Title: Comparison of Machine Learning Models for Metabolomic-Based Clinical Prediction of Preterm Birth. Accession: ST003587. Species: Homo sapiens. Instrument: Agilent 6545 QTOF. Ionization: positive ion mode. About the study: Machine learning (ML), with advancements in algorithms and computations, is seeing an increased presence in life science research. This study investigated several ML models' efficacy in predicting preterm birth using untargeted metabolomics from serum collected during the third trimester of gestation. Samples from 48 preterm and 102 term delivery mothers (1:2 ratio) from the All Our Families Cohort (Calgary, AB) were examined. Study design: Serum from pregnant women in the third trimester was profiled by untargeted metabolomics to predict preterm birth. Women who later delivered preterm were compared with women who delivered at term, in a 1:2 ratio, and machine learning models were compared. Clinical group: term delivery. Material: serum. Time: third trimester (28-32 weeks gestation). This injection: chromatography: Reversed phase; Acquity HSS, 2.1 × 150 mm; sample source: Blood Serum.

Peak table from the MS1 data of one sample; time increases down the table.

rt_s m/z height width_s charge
288 417.252 5.2e2 11 -
288 912.799 4.9e2 3 3
288 253.104 3.4e3 4 1
288 685.103 2.0e3 4 2
288 684.852 1.4e3 4 2
288 391.192 1.3e3 6 -
288 886.010 9.9e2 10 2
288 666.270 9.8e2 4 2
288 894.512 6.9e2 15 -
288 835.496 6.7e2 19 -
288 838.977 6.2e2 12 -
288 432.245 5.5e2 18 -
288 449.838 4.8e2 3 -
289 211.144 2.7e3 3 -
289 895.517 1.2e3 12 1
289 698.407 7.9e2 15 -
289 726.415 6.9e2 16 -
289 161.057 6.8e2 3 -
289 896.018 5.9e2 11 2
289 790.953 5.5e2 16 2
289 152.107 5.3e2 3 -
289 166.076 4.8e2 2 -
289 951.050 9.5e2 9 1
289 864.408 8.9e2 3 1
289 845.490 5.6e2 23 -
289 656.136 5.0e2 7 -
289 818.914 4.9e2 7 -
289 808.489 4.8e2 12 2
289 676.669 2.2e3 3 3
289 655.734 1.5e3 7 -
289 819.165 8.5e2 6 2
289 429.268 7.5e2 3 -
289 655.335 7.2e2 6 -
289 887.013 6.6e2 12 -
289 973.064 5.1e2 14 -
289 565.225 4.8e2 2 -
290 272.185 3.0e3 3 1
290 165.089 1.7e3 4 -
290 580.345 1.7e3 7 1
290 895.014 1.3e3 11 -
290 655.535 1.2e3 6 -
290 754.439 9.3e2 10 -
290 698.905 6.6e2 12 -
290 949.549 6.5e2 16 -
290 846.989 5.2e2 15 -
290 197.116 4.5e2 5 -
290 613.339 2.9e3 3 1
290 950.549 1.1e3 10 -
290 242.211 8.5e2 3 -
290 819.417 8.0e2 6 -
290 475.323 7.5e2 3 -
290 543.313 6.1e2 24 -
290 917.028 5.4e2 12 -
290 109.101 5.1e2 12 -
290 943.048 4.9e2 8 -
290 191.068 1.6e3 4 -
290 201.112 8.7e2 5 -
290 655.935 8.6e2 6 -
290 692.412 5.7e2 24 -
290 608.381 5.1e2 3 -
290 95.086 4.6e2 8 -
291 788.466 2.3e3 15 1
291 318.164 1.9e3 3 2
291 455.262 1.3e3 3 1
291 151.075 7.9e2 3 -
291 837.483 6.8e2 14 -
291 902.021 4.7e2 17 2
291 123.080 1.1e3 4 -
291 894.014 7.1e2 14 -
291 528.319 6.7e2 14 -
291 297.180 6.5e2 4 -
291 950.046 6.0e2 12 -
291 203.067 5.9e2 5 -
291 461.293 1.5e3 13 2
291 941.544 1.3e3 12 2
291 472.283 1.0e3 13 2
291 733.423 7.6e2 27 -
291 997.078 6.8e2 11 -
291 917.527 6.7e2 15 -
291 753.939 6.4e2 13 -
291 887.517 5.3e2 22 -
291 956.557 5.1e2 21 -
291 200.084 4.8e2 3 -
292 538.809 1.6e3 15 -
292 172.133 8.1e2 13 -
292 951.551 7.2e2 11 -
292 998.081 7.0e2 10 -
292 613.376 5.1e2 9 -
292 576.689 4.6e2 10 -
292 124.533 6.9e2 5 -
292 483.275 1.5e3 12 2
292 749.449 6.6e2 21 -
292 98.044 5.0e2 2 -
293 225.110 3.1e3 6 1
293 229.104 2.4e3 6 -
293 847.509 2.1e3 18 -
293 900.531 1.1e3 17 -
293 809.973 6.1e2 11 2
293 212.126 5.7e2 8 -
293 837.985 5.4e2 18 -
293 955.558 5.3e2 32 -
293 949.053 5.2e2 15 -
293 958.056 5.1e2 13 -
293 687.416 4.5e2 16 -
293 372.225 1.8e3 3 1
293 317.156 1.3e3 9 -
293 997.580 1.2e3 11 1
293 893.018 5.0e2 18 -
293 352.165 2.4e3 3 1
293 572.360 1.2e3 14 -
293 315.134 5.7e2 4 -
293 480.266 5.3e2 17 -
294 140.107 2.4e3 3 -
294 181.084 1.8e3 3 -
294 162.089 1.6e3 3 -
294 695.419 5.0e2 15 -
294 240.126 4.6e2 5 -
294 601.351 4.6e2 19 -
294 153.055 1.5e3 3 -
294 539.313 1.3e3 14 -
294 948.551 6.6e2 16 -
294 535.800 5.8e2 10 -
294 583.853 5.7e2 16 -
294 594.344 1.7e3 15 -
295 239.125 2.6e3 5 -
295 703.413 1.4e3 11 1
295 516.827 1.3e3 12 2
295 809.473 7.6e2 11 -
295 865.506 7.3e2 13 2
295 227.089 5.5e2 7 -
295 268.071 5.1e2 2 -
295 687.757 4.9e2 10 3
295 483.289 1.5e3 3 1
295 702.407 4.9e2 14 -
295 650.734 4.5e2 8 -
295 899.533 1.6e3 12 -
295 650.381 1.3e3 16 2
295 595.347 6.3e2 16 -
295 182.088 6.0e2 9 -
295 268.151 5.9e2 5 -
295 724.439 4.6e2 14 -
296 199.094 2.9e3 3 -
296 221.078 2.1e3 3 -
296 527.818 9.0e2 15 -
296 706.415 7.6e2 17 -
296 844.490 7.0e2 24 -
296 921.041 5.0e2 13 -
296 340.177 1.7e3 3 2
296 657.368 1.0e3 4 1
296 649.877 1.7e3 12 -
296 594.844 9.9e2 16 -
296 572.862 7.1e2 14 2
296 199.130 6.6e2 3 -
296 638.885 6.0e2 16 2
296 217.154 4.9e2 5 -
297 865.006 5.6e2 13 -
297 750.453 5.5e2 17 -
297 128.547 4.7e2 3 -
297 435.218 8.6e2 6 -
297 886.426 6.6e2 3 2
297 815.485 5.6e2 17 -
297 345.187 5.2e2 10 -
297 178.086 4.8e2 3 -
297 329.156 1.6e3 4 1
297 583.351 8.0e2 16 -
297 329.184 6.2e2 4 -
297 976.573 6.2e2 13 -
298 490.321 2.6e3 3 1
298 169.086 1.2e3 4 -
298 265.104 1.2e3 5 -
298 109.064 1.2e3 4 -
298 238.143 9.0e2 3 -
298 288.033 8.9e2 3 -
298 802.480 7.2e2 22 -
298 183.101 6.9e2 3 -
298 566.330 6.8e2 4 1
298 920.540 6.6e2 13 -
298 748.440 5.4e2 20 -
298 913.544 4.9e2 24 -
298 414.201 1.3e3 3 -
298 636.371 8.9e2 20 -
299 279.181 1.5e3 3 -
299 140.094 7.4e2 3 -
299 359.167 6.6e2 3 -
299 694.417 6.0e2 18 -
299 465.266 2.1e3 6 1
299 627.894 8.1e2 14 -
299 211.131 4.9e2 7 -
299 165.089 1.5e3 4 -
299 747.439 7.2e2 21 -
299 804.478 4.5e2 18 -
300 814.482 9.7e2 14 -
300 858.505 5.6e2 22 1
300 976.073 5.4e2 10 -
300 683.930 5.2e2 14 -
300 739.457 5.1e2 14 -
300 760.945 1.7e3 13 -
300 921.543 5.3e2 13 -
300 179.065 9.6e2 4 -
300 196.094 9.1e2 4 -
300 628.394 6.7e2 16 -
300 323.122 4.5e2 3 -
301 221.114 2.2e3 10 -
301 705.413 2.0e3 15 -
301 271.115 1.6e3 5 -
301 207.099 1.3e3 5 -
301 204.104 5.4e2 4 -
301 656.885 5.3e2 18 -
301 231.122 4.8e2 3 -
301 816.480 1.8e3 14 -
301 175.073 1.3e3 4 -
301 761.948 9.4e2 12 2
301 213.110 6.0e2 9 -
301 738.961 5.1e2 14 -
301 872.013 1.5e3 13 1
301 372.225 1.5e3 3 1
302 109.101 3.3e3 3 -
302 705.912 1.3e3 15 -
302 105.033 1.1e3 3 -
302 219.062 1.0e3 3 -
302 691.413 9.6e2 20 -
302 925.549 6.7e2 17 1
302 860.513 5.2e2 26 -
302 260.038 4.6e2 3 -
302 749.952 4.5e2 12 1
302 761.448 1.6e3 14 1
302 362.190 1.6e3 4 2
302 153.091 1.3e3 9 -
302 701.392 7.6e2 3 -
302 683.426 7.1e2 14 -
302 138.530 6.2e2 3 -
302 131.001 5.9e2 5 -
302 824.483 5.0e2 28 2
302 657.383 4.8e2 10 -
302 816.980 1.7e3 12 2
302 361.182 1.2e3 8 -
303 872.516 1.8e3 12 1
303 235.094 1.5e3 3 -
303 879.020 5.3e2 16 -
303 641.402 4.9e2 12 -
303 877.522 4.6e2 20 -
303 125.541 4.5e2 3 -
303 239.089 2.9e3 5 1
303 111.080 2.6e3 4 -
303 114.091 9.8e2 4 -
303 257.099 8.4e2 4 -
303 767.953 5.5e2 17 2
303 215.127 1.1e3 4 -
303 823.486 6.5e2 15 2
303 245.125 6.4e2 3 -
303 712.418 5.6e2 19 -
303 805.481 4.6e2 18 -
303 914.543 4.6e2 21 -
304 171.101 6.2e2 7 -
304 803.479 6.0e2 26 -
304 247.093 2.5e3 3 1
304 219.099 8.7e2 4 -
304 244.978 5.7e2 9 -
305 199.094 2.9e3 3 -
305 983.081 1.2e3 11 2
305 534.346 9.6e2 4 -
305 386.274 5.6e2 7 -
305 249.109 1.9e3 6 -
305 255.156 5.5e2 2 -
305 267.994 4.7e2 7 -
305 554.259 5.1e2 3 -
305 935.548 5.1e2 26 -
306 177.088 1.9e3 4 -
306 927.548 1.6e3 13 2
306 232.985 2.3e3 7 -
306 509.291 1.3e3 5 1
306 199.131 6.2e2 4 -
307 287.146 1.4e3 20 -
307 124.557 9.5e2 6 -
307 189.089 1.4e3 3 -
307 384.203 1.2e3 3 2
307 879.521 6.1e2 17 -
307 934.553 6.1e2 14 2
307 389.214 5.1e2 8 -
308 145.070 2.6e3 7 -
308 991.085 4.6e2 21 -
308 207.063 2.4e3 3 -
308 125.095 4.7e2 9 -
309 483.293 1.1e3 4 1
309 300.216 1.0e3 3 -
309 990.087 4.7e2 17 2
309 109.101 2.1e3 4 -
309 594.360 9.3e2 4 1
309 886.526 4.6e2 12 -
310 251.088 2.6e3 3 -
310 969.572 5.2e2 23 -
310 266.003 6.0e2 3 -
310 269.099 2.4e3 3 -
311 583.328 2.0e3 3 1
311 406.215 1.1e3 4 2
312 291.111 2.4e3 10 -
312 150.091 7.7e2 5 -
312 131.085 7.1e2 4 -
312 240.120 1.2e3 4 -
312 608.376 5.6e2 4 -
312 222.148 8.0e2 4 -
313 553.317 7.2e2 5 -
313 203.094 6.7e2 3 -
313 164.104 6.3e2 3 -
313 245.116 4.5e2 6 -
313 405.209 1.2e3 7 -
313 135.044 9.4e2 4 -
314 430.299 5.1e2 8 -
314 252.128 5.0e2 8 -
314 263.125 4.5e2 13 -
314 317.192 3.1e3 9 -
314 167.106 6.0e2 11 -
314 996.589 5.3e2 13 -
315 207.159 2.1e3 11 -
315 217.107 5.5e2 4 -
315 717.758 3.2e3 3 2
315 316.172 1.7e3 5 -
315 731.757 5.4e2 3 -
315 670.994 5.3e2 3 3
316 283.114 1.7e3 4 -
316 123.057 1.2e3 11 -
316 725.744 8.4e2 4 2
316 728.748 5.7e2 4 2
316 720.766 3.2e3 3 2
316 299.182 1.3e3 6 -
316 243.120 9.6e2 7 -
316 222.110 8.4e2 4 -
317 428.229 8.5e2 3 -
317 279.120 1.9e3 4 -
317 297.130 1.4e3 4 -
317 295.151 5.8e2 14 -
317 386.240 1.4e3 5 1
317 186.149 7.8e2 7 -
317 627.354 5.8e2 3 -
317 325.170 5.1e2 3 -
318 497.308 1.0e3 7 -
318 231.157 3.3e3 3 1
318 144.061 8.4e2 3 -
318 208.130 2.7e3 5 1
318 206.115 2.2e3 3 -
319 261.110 2.3e3 3 -
319 329.156 8.8e2 6 -
320 223.093 1.2e3 7 -
320 450.242 7.6e2 4 -
321 209.114 1.3e3 14 -
321 449.234 8.1e2 8 -
321 480.285 8.0e2 6 -
321 218.094 7.4e2 4 -
321 271.079 4.6e2 3 -
321 245.114 1.7e3 4 -
321 231.023 1.6e3 3 -
321 321.130 9.3e2 11 -
321 267.156 7.9e2 4 -
321 327.176 6.9e2 10 -
322 221.114 1.5e3 4 -
322 91.504 5.5e2 37 -
322 325.125 2.0e3 3 -
322 362.222 1.1e3 9 -
322 163.073 7.9e2 3 -
322 719.443 5.5e2 6 -
323 281.135 8.9e2 7 -
323 343.198 4.9e2 4 -
323 311.145 4.7e2 7 -
324 232.131 5.7e2 3 -
324 218.211 2.2e3 3 -
324 285.130 1.5e3 6 -
324 215.065 1.1e3 10 -
324 331.171 6.7e2 11 -
325 197.117 1.9e3 3 -
325 223.130 1.3e3 3 -
325 125.541 8.5e2 12 -
325 472.255 5.9e2 3 -
325 359.203 5.8e2 10 -
325 207.099 1.8e3 4 -
325 272.185 1.5e3 3 -
326 619.750 1.2e3 4 2
326 638.724 1.1e3 3 2
326 197.078 8.6e2 3 -
326 630.740 6.6e2 4 2
327 237.109 1.4e3 6 -
327 179.106 6.4e2 5 -
327 523.307 2.5e3 7 1
327 107.070 1.0e3 3 -
328 247.085 1.5e3 3 -
328 121.557 9.4e2 4 -
328 101.043 8.4e2 3 -
328 145.017 4.5e2 3 -
328 373.182 1.2e3 3 -
328 425.300 1.9e3 3 1
328 494.267 5.8e2 4 -
328 183.081 5.7e2 4 -
328 241.104 5.7e2 5 -
329 223.169 2.1e3 3 1
329 359.008 5.1e2 4 -
329 493.260 6.4e2 8 -
330 287.146 3.3e3 3 1
330 279.120 1.4e3 8 -
330 608.376 6.7e2 4 -
330 227.161 5.1e2 3 -
330 391.035 4.7e2 2 -
